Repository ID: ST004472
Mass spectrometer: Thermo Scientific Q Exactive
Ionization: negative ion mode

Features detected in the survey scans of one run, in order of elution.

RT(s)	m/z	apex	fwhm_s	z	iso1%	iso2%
923	138.020	4.0e5	20	-	-	-
924	76.970	2.5e5	3	-	-	-
924	98.025	1.8e5	13	-	-	-
924	85.999	4.2e5	3	-	-	-
924	278.000	1.8e5	8	-	-	-
924	82.003	1.4e5	2	-	-	-
924	78.937	1.0e5	8	-	-	-
925	83.025	5.8e5	3	-	-	-
925	115.040	4.3e5	4	-	-	-
925	200.023	1.3e5	6	-	-	-
925	236.953	6.3e5	7	-	-	-
925	117.929	3.5e5	8	1	12	-
925	154.947	2.9e5	15	-	-	-
925	235.953	1.8e5	7	-	-	-
925	115.920	1.3e5	14	-	-	-
925	118.927	1.1e5	7	-	-	-
926	194.905	6.6e5	37	-	-	-
926	156.997	1.8e5	22	-	-	-
926	172.958	5.4e5	16	-	-	-
926	99.926	2.0e5	10	-	-	-
926	114.934	1.8e5	8	-	-	-
926	85.999	4.6e5	2	-	-	-
926	132.923	1.1e5	10	-	-	-
926	158.939	5.8e5	12	-	-	-
926	195.905	1.2e5	18	-	-	-
927	98.974	2.2e5	6	-	-	-
927	176.983	4.9e5	34	-	-	-
928	97.000	3.4e5	5	-	-	-
928	78.982	1.1e5	10	-	-	-
928	89.024	4.3e5	19	-	-	-
928	283.264	1.7e5	65	-	-	-
929	76.970	2.1e5	3	-	-	-
929	96.939	3.4e5	2	-	-	-
929	78.936	1.3e5	13	-	-	-
930	96.939	3.4e5	1	-	-	-
930	87.045	2.3e5	2	-	-	-
931	85.999	5.2e5	34	-	-	-
931	98.025	2.7e5	20	-	-	-
931	115.076	3.5e5	11	-	-	-
931	97.000	3.3e5	2	-	-	-
931	78.981	1.2e5	2	-	-	-
932	101.061	3.4e5	4	-	-	-
932	138.020	4.2e5	3	1	8	-
932	255.233	3.4e5	168	-	-	-
933	89.024	4.3e5	7	-	-	-
933	138.020	4.3e5	2	-	-	-
933	143.107	3.7e5	80	-	-	-
933	186.103	1.4e5	51	-	-	-
934	129.092	2.1e5	164	-	-	-
935	76.970	2.0e5	4	-	-	-
935	138.020	4.3e5	2	-	-	-
935	96.938	2.8e5	3	-	-	-
936	138.020	3.9e5	2	-	-	-
937	101.061	3.4e5	5	-	-	-
938	138.020	4.3e5	4	-	-	-
938	112.985	1.0e5	155	-	-	-
939	105.038	8.0e5	44	-	-	-
939	73.029	5.4e5	154	-	-	-
939	96.939	3.5e5	3	-	-	-
939	87.045	2.3e5	142	-	-	-
939	155.065	1.2e5	36	-	-	-
939	89.024	4.3e5	2	-	-	-
940	115.076	3.3e5	3	-	-	-
941	78.937	1.2e5	5	-	-	-
942	156.997	1.3e5	9	-	-	-
942	140.961	4.7e5	2	-	-	-
942	305.068	2.7e5	60	2	28	-
942	138.020	4.4e5	6	-	-	-
943	97.000	3.5e5	7	-	-	-
943	78.981	1.2e5	7	-	-	-
943	251.097	1.3e5	14	-	-	-
943	117.019	1.3e5	154	-	-	-
944	282.111	1.7e5	11	-	-	-
945	233.086	1.3e5	13	-	-	-
945	76.970	2.0e5	55	-	-	-
946	98.025	2.3e5	4	-	-	-
946	117.929	1.6e5	50	-	-	-
946	147.067	1.7e5	15	-	-	-
947	293.176	6.6e5	157	-	-	-
948	115.076	2.8e5	3	-	-	-
949	138.020	4.4e5	2	-	-	-
949	356.103	1.5e5	43	-	-	-
949	101.061	3.1e5	2	-	-	-
949	131.035	1.0e5	72	-	-	-
950	115.076	2.8e5	1	1	9	-
950	134.895	2.6e5	13	-	-	-
951	101.061	2.9e5	6	-	-	-
952	101.061	2.5e5	3	-	-	-
952	156.997	1.1e5	2	-	-	-
954	115.076	2.8e5	4	1	7	-
954	115.003	2.2e5	26	-	-	-
954	116.071	6.6e5	157	-	-	-
955	96.939	3.5e5	6	-	-	-
955	134.895	2.9e5	8	-	-	-
955	278.000	2.1e5	17	-	-	-
955	141.071	9.0e5	5	-	-	-
955	96.999	3.4e5	2	-	-	-
956	78.936	1.2e5	8	-	-	-
957	96.939	3.4e5	4	-	-	-
957	320.047	1.2e5	15	-	-	-
958	127.076	4.4e5	51	-	-	-
958	171.102	1.1e5	167	-	-	-
958	141.071	8.3e5	3	1	5	-
958	78.981	1.2e5	3	-	-	-
959	294.179	1.3e5	64	-	-	-
959	612.147	1.1e5	46	-	-	-
960	140.962	7.3e5	3	-	-	-
961	141.070	7.5e5	3	-	-	-
961	426.022	3.0e5	71	-	-	-
962	141.071	6.7e5	3	-	-	-
964	78.981	1.2e5	3	-	-	-
964	92.975	2.5e5	47	-	-	-
964	306.076	5.4e5	158	-	-	-
965	143.107	2.7e5	3	-	-	-
965	115.003	2.3e5	2	-	-	-
966	141.071	6.0e5	3	-	-	-
966	143.107	3.1e5	7	-	-	-
966	101.024	2.4e5	57	1	7	-
966	78.937	1.2e5	6	-	-	-
968	101.024	2.4e5	5	-	-	-
969	611.144	4.3e5	58	-	-	-
969	96.939	3.9e5	7	-	-	-
969	235.953	2.0e5	13	-	-	-
970	140.962	4.4e5	4	-	-	-
970	506.991	1.3e5	46	-	-	-
970	146.046	1.0e5	145	-	-	-
970	97.000	4.4e5	4	-	-	-
970	78.981	1.5e5	4	-	-	-
971	98.972	1.0e5	19	-	-	-
971	191.103	1.3e5	3	-	-	-
972	140.963	5.3e5	2	-	-	-
972	78.936	1.6e5	2	-	-	-
973	115.003	3.3e5	8	-	-	-
973	587.978	1.4e5	29	-	-	-
973	141.071	5.1e5	2	-	-	-
973	140.964	4.5e5	3	-	-	-
973	191.105	2.5e5	3	-	-	-
973	78.982	1.7e5	2	-	-	-
973	71.013	1.2e5	158	-	-	-
974	96.999	4.7e5	3	-	-	-
974	123.902	1.0e5	37	-	-	-
974	140.963	5.1e5	7	-	-	-
974	87.009	2.6e5	7	-	-	-
974	72.993	1.3e5	65	-	-	-
975	141.070	4.8e5	5	-	-	-
975	203.023	2.7e5	132	-	-	-
975	136.891	1.0e5	16	-	-	-
975	115.003	3.1e5	7	-	-	-
975	78.981	1.9e5	6	-	-	-
976	78.936	1.9e5	8	-	-	-
976	97.000	5.5e5	4	-	-	-
976	101.061	2.4e5	2	-	-	-
977	442.017	1.1e5	31	-	-	-
977	482.961	1.4e5	30	-	-	-
977	158.925	1.4e5	36	-	-	-
977	217.003	1.4e5	137	-	-	-
978	134.894	3.2e5	18	-	-	-
978	114.936	1.4e5	81	-	-	-
978	166.014	1.3e5	129	-	-	-
978	94.972	1.1e5	136	-	-	-
978	96.939	5.5e5	9	-	-	-
978	129.055	2.2e5	80	-	-	-
978	521.982	2.0e5	29	-	-	-
978	115.040	5.0e5	150	-	-	-
978	191.103	3.4e5	6	-	-	-
978	336.887	2.7e5	67	-	-	-
978	456.846	1.3e5	46	-	-	-
979	89.024	5.0e5	138	-	-	-
979	98.024	3.0e5	99	-	-	-
979	141.071	4.5e5	4	-	-	-
979	143.107	2.8e5	10	-	-	-
979	92.975	2.8e5	5	-	-	-
980	101.024	2.7e5	31	-	-	-
980	129.019	2.3e5	64	-	-	-
980	103.040	1.1e5	146	-	-	-
980	198.917	3.0e5	47	-	-	-
980	156.997	1.3e5	34	-	-	-
981	314.905	4.0e5	54	-	-	-
981	195.051	2.3e5	47	-	-	-
981	147.030	1.9e5	11	-	-	-
981	173.009	3.0e5	61	-	-	-
981	115.076	2.3e5	19	-	-	-
981	105.038	5.3e5	2	-	-	-
981	140.964	4.1e5	8	-	-	-
981	141.071	3.9e5	3	-	-	-
981	101.061	2.4e5	11	-	-	-
982	87.009	3.0e5	7	-	-	-
982	115.003	2.5e5	4	-	-	-
982	85.029	1.9e5	13	-	-	-
982	112.012	1.5e5	61	-	-	-
983	141.070	3.8e5	2	-	-	-
983	140.962	3.1e5	3	-	-	-
983	87.009	3.1e5	4	-	-	-
983	105.038	5.6e5	73	-	-	-
983	80.963	1.1e5	63	-	-	-
983	96.939	5.4e5	2	-	-	-
983	96.999	3.3e5	3	-	-	-
984	115.003	2.4e5	16	-	-	-
985	78.937	1.8e5	8	-	-	-
985	141.071	3.6e5	2	-	-	-
985	78.981	1.9e5	2	-	-	-
985	97.000	5.5e5	2	-	-	-
985	98.974	3.4e5	80	-	-	-
986	141.069	3.0e5	3	-	-	-
986	97.001	1.5e5	1	-	-	-
987	96.999	4.1e5	3	-	-	-
987	87.009	2.5e5	2	-	-	-
987	92.975	2.7e5	7	-	-	-
987	238.981	1.4e5	50	-	-	-
988	78.936	1.9e5	4	-	-	-
988	96.939	5.4e5	4	-	-	-
988	140.963	3.4e5	4	1	5	-
989	190.934	3.3e5	8	1	8	-
989	147.030	1.8e5	62	-	-	-
989	434.864	1.6e5	49	-	-	-
989	96.939	5.2e5	2	-	-	-
989	140.963	3.3e5	1	-	-	-
990	97.000	5.0e5	3	-	-	-
990	87.009	2.8e5	2	-	-	-
991	292.923	3.3e5	30	-	-	-
991	140.962	3.1e5	4	-	-	-
991	92.975	2.4e5	2	-	-	-
992	96.938	4.7e5	3	-	-	-
993	412.882	2.0e5	38	-	-	-
993	122.033	1.6e5	99	-	-	-
993	97.000	5.1e5	3	-	-	-
993	191.103	3.2e5	16	1	7	-
993	141.070	3.1e5	4	-	-	-
993	78.981	1.8e5	4	-	-	-
994	190.937	2.6e5	2	-	-	-
994	140.964	2.6e5	2	-	-	-
994	78.937	1.4e5	2	-	-	-
994	97.000	4.9e5	2	-	-	-
994	96.940	4.3e5	2	-	-	-
995	87.009	2.7e5	9	-	-	-
995	85.029	1.8e5	9	-	-	-
995	97.000	4.9e5	2	-	-	-
995	178.960	1.0e5	38	-	-	-
996	96.938	4.9e5	3	-	-	-
996	92.975	2.5e5	5	-	-	-
996	159.965	2.2e5	62	-	-	-
997	190.937	2.6e5	12	-	-	-
997	85.029	1.5e5	1	-	-	-
998	96.939	4.7e5	4	-	-	-
998	191.101	1.4e5	3	-	-	-
999	85.029	1.7e5	10	-	-	-
999	97.000	4.6e5	4	-	-	-
999	72.993	1.1e5	80	-	-	-
1001	92.975	2.5e5	4	-	-	-
1001	129.055	2.3e5	23	-	-	-
1001	143.071	1.3e5	164	-	-	-
1002	96.939	4.3e5	5	-	-	-
1002	101.061	2.4e5	17	-	-	-
1002	115.003	1.7e5	3	-	-	-
1002	196.894	3.7e5	48	-	-	-
1003	97.000	4.0e5	3	-	-	-
1003	76.970	1.7e5	11	-	-	-
1003	115.003	1.7e5	8	-	-	-
1005	101.024	2.4e5	6	-	-	-
1005	92.975	2.4e5	4	-	-	-
1005	101.061	2.1e5	1	-	-	-
1006	97.000	4.0e5	8	-	-	-
1006	143.107	2.7e5	8	-	-	-
1007	96.939	3.8e5	2	-	-	-
1007	191.101	1.6e5	3	-	-	-
1008	78.981	1.2e5	3	-	-	-
1008	213.085	1.2e5	33	-	-	-
1008	78.937	1.2e5	5	-	-	-
1009	132.086	1.7e5	53	-	-	-
1009	85.029	1.7e5	5	-	-	-
1009	101.024	2.6e5	70	-	-	-
1009	92.975	2.3e5	6	-	-	-
1010	96.939	3.6e5	3	-	-	-
1010	140.964	2.5e5	3	-	-	-
1011	96.999	3.6e5	3	-	-	-
1011	101.061	2.2e5	7	-	-	-
1011	115.076	2.4e5	15	-	-	-
1012	96.939	3.6e5	1	-	-	-
1012	190.936	3.0e5	3	-	-	-
1012	141.071	2.5e5	4	-	-	-
1012	76.970	1.9e5	13	-	-	-
1013	141.069	2.0e5	2	-	-	-
1014	96.999	2.8e5	2	-	-	-
1014	191.102	2.4e5	2	-	-	-
1014	140.962	2.3e5	2	-	-	-
1014	85.029	1.7e5	31	-	-	-
1014	190.934	2.7e5	2	-	-	-
1014	122.033	1.6e5	65	-	-	-
1014	78.936	1.1e5	2	-	-	-
1015	140.964	2.2e5	3	-	-	-
1015	96.939	2.6e5	2	-	-	-
1015	190.937	2.3e5	4	-	-	-
1015	101.061	2.3e5	8	-	-	-
1016	141.070	2.2e5	8	-	-	-
1017	115.076	2.3e5	7	-	-	-
1018	96.938	2.8e5	4	-	-	-
1018	190.934	2.7e5	4	1	7	-
1018	140.962	2.1e5	4	-	-	-
1021	97.000	2.9e5	4	-	-	-
1021	191.104	2.9e5	19	-	-	-
1022	92.975	2.2e5	3	-	-	-
1022	76.970	2.1e5	9	-	-	-
1022	154.947	1.5e5	7	-	-	-
1024	141.071	1.7e5	4	-	-	-
1024	294.993	1.5e5	26	-	-	-
1025	97.000	2.7e5	5	-	-	-
1025	190.936	2.9e5	3	1	7	-
1025	96.939	2.8e5	3	-	-	-
1025	140.964	2.2e5	6	-	-	-
1026	191.102	2.6e5	2	-	-	-
1026	92.975	1.9e5	1	-	-	-
1027	92.975	2.2e5	36	-	-	-
1028	97.000	2.7e5	4	-	-	-
1028	101.061	2.4e5	32	-	-	-
1029	154.947	1.6e5	9	-	-	-
1029	191.102	2.1e5	1	-	-	-
1029	140.962	1.9e5	4	-	-	-
1031	115.076	2.3e5	17	-	-	-
1031	95.980	1.3e5	88	-	-	-
1032	143.107	2.9e5	53	-	-	-
1033	97.000	2.4e5	4	-	-	-
1033	154.947	1.8e5	3	-	-	-
1034	141.070	1.9e5	6	-	-	-
1034	174.107	1.3e5	31	-	-	-
1037	196.994	1.8e5	68	-	-	-
1038	227.101	3.7e5	31	-	-	-
1038	145.153	1.5e5	6	-	-	-
1039	96.939	2.4e5	10	-	-	-
1039	140.964	1.8e5	9	-	-	-
1039	145.043	1.6e5	6	-	-	-
1040	115.003	1.8e5	67	-	-	-
1040	320.047	1.2e5	32	-	-	-
1040	146.966	3.4e5	22	-	-	-
1040	129.055	2.3e5	58	-	-	-
1040	141.069	1.4e5	4	-	-	-
1041	241.086	1.5e5	33	-	-	-
1043	146.101	8.8e5	32	-	-	-
1043	76.970	2.2e5	51	-	-	-
1043	154.947	2.0e5	11	-	-	-
1043	156.005	1.2e5	84	-	-	-
1044	146.095	1.1e5	28	-	-	-
1045	97.000	2.4e5	8	-	-	-
1045	265.057	2.3e5	33	-	-	-
1045	141.071	1.8e5	9	-	-	-
1045	145.155	1.7e5	8	-	-	-
1046	156.998	1.9e5	74	-	-	-
1046	278.000	4.8e5	34	-	-	-
1046	141.069	1.5e5	3	-	-	-
1048	106.041	1.0e5	3	-	-	-
1050	313.931	1.7e5	37	-	-	-
1050	96.938	2.1e5	9	-	-	-
1050	243.075	1.7e5	33	-	-	-
1051	154.947	2.0e5	7	-	-	-
1051	247.990	1.3e5	37	-	-	-
1052	145.041	1.4e5	4	-	-	-
1052	235.953	7.9e5	47	-	-	-
1053	172.958	4.2e5	72	-	-	-
1053	236.953	3.5e5	72	-	-	-
1053	136.991	1.3e5	92	-	-	-
1053	145.155	1.3e5	3	-	-	-
1054	115.076	2.4e5	41	-	-	-
1055	156.001	2.5e5	147	-	-	-
1056	191.105	2.1e5	4	-	-	-
1056	154.947	1.9e5	3	-	-	-
1057	101.061	2.5e5	12	-	-	-
1058	154.947	1.6e5	1	-	-	-
1060	96.939	2.2e5	7	-	-	-
1060	140.964	1.6e5	8	-	-	-
1061	191.103	2.7e5	4	-	-	-
1061	97.000	2.3e5	4	-	-	-
1061	141.070	1.6e5	14	-	-	-
1062	143.107	2.7e5	6	-	-	-
1062	154.947	1.8e5	6	-	-	-
1063	140.962	1.5e5	10	-	-	-
1066	101.061	2.2e5	6	-	-	-
1067	138.019	5.2e5	128	-	-	-
1068	143.107	2.8e5	12	-	-	-
1069	190.934	3.1e5	5	-	-	-
1069	92.975	2.0e5	9	-	-	-
1069	96.938	2.3e5	5	-	-	-
1071	236.992	1.0e5	82	-	-	-
1071	97.000	2.2e5	7	-	-	-
1072	190.936	3.2e5	8	-	-	-
1072	96.939	2.3e5	3	-	-	-
1072	154.947	1.5e5	5	-	-	-
1073	198.983	2.9e5	111	-	-	-
1074	254.913	2.5e5	24	-	-	-
1074	101.061	2.3e5	7	1	7	-
1074	141.071	1.4e5	5	-	-	-
1076	337.040	1.2e5	17	-	-	-
1076	294.993	2.6e5	18	-	-	-
1076	202.026	2.0e5	127	-	-	-
1076	234.913	1.4e5	23	-	-	-
1077	87.009	2.8e5	77	-	-	-
1077	85.029	1.7e5	35	-	-	-
1077	191.105	3.2e5	7	-	-	-
1077	196.894	2.5e5	14	-	-	-
1077	252.924	2.0e5	26	-	-	-
